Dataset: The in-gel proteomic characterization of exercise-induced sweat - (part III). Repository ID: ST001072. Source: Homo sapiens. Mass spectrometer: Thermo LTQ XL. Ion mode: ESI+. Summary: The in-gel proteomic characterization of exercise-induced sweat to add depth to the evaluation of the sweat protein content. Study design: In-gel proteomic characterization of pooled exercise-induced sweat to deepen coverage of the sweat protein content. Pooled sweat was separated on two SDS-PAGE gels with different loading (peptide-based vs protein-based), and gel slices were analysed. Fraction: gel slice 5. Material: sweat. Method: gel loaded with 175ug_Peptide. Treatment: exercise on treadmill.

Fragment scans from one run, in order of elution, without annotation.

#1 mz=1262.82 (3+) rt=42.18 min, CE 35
m/z intensité
1165.40 140
1244.58 136
1338.49 219
1346.61 163
1419.62 927
1420.32 291
1484.03 232
1484.68 153
1491.91 150
1492.54 142
1564.74 214
1565.42 999
1602.16 217
1747.55 175

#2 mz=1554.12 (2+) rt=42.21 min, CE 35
m/z intensité
1039.40 296
1040.49 445
1153.10 128
1225.81 136
1254.39 136
1327.83 228
1335.65 166
1408.47 999
1509.69 159
1535.31 158
1535.91 167
1536.88 250
1615.83 999
1761.66 599

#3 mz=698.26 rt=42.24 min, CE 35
m/z intensité
204.11 135
273.95 136
407.14 256
495.16 416
583.70 121
603.85 178
653.89 190
655.06 114
662.18 213
679.63 999
680.40 400
681.37 147
688.59 142
698.23 164

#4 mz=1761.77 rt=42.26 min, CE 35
m/z intensité
783.44 31
903.36 121
1049.48 276
1395.57 97
1412.64 63
1495.05 29
1495.69 198
1571.72 69
1597.66 78
1615.71 999
1699.69 25
1717.80 157
1743.78 102

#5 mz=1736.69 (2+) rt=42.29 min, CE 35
m/z intensité
1254.37 203
1327.56 270
1335.35 348
1412.83 231
1413.72 262
1455.81 208
1591.02 999
1591.72 407
1597.46 224
1609.71 205
1615.73 520
1691.35 260
1717.53 250
1761.62 501

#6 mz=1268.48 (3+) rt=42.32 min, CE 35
m/z intensité
1027.08 31
1075.97 999
1172.96 657
1251.37 30
1252.10 41
1252.86 24
1429.55 29
1430.77 35
1495.05 32
1554.91 65
1575.74 72
1602.18 101
1602.87 35
1656.49 30

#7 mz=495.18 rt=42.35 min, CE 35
m/z intensité
197.07 70
204.04 349
274.03 999
292.01 514
401.00 110
448.38 61
451.23 111
452.11 67
459.10 147
475.04 105
476.33 240
477.07 622
478.00 191
494.81 75

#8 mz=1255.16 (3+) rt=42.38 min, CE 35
m/z intensité
749.33 162
767.22 99
862.30 186
863.39 80
880.35 167
1008.53 93
1089.59 173
1090.50 150
1107.64 999
1108.61 527
1236.69 107
1237.66 112
1554.02 194
1616.64 83

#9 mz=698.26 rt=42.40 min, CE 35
m/z intensité
204.10 176
274.13 108
407.01 352
495.15 546
566.36 91
583.70 106
604.06 102
651.55 103
653.67 114
661.79 99
677.92 150
679.93 999
681.25 151
688.52 154

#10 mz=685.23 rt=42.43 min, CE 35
m/z intensité
204.06 230
320.04 169
366.20 664
548.78 141
570.86 204
590.88 232
591.86 192
638.83 217
640.88 209
649.15 313
662.91 294
664.89 211
666.45 995
667.29 999

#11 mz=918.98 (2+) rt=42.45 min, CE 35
m/z intensité
787.01 174
800.38 180
897.25 251
901.23 440
902.07 178
1037.62 234
1042.58 131
1059.56 999
1060.64 601
1259.79 220
1346.77 473
1347.75 420
1459.79 180
1527.76 149

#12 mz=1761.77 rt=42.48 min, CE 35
m/z intensité
783.38 66
903.51 171
1049.53 324
1050.58 81
1395.69 91
1412.79 70
1495.70 279
1496.77 122
1615.77 999
1616.75 526
1717.77 161
1718.85 124
1743.70 112
1744.66 69
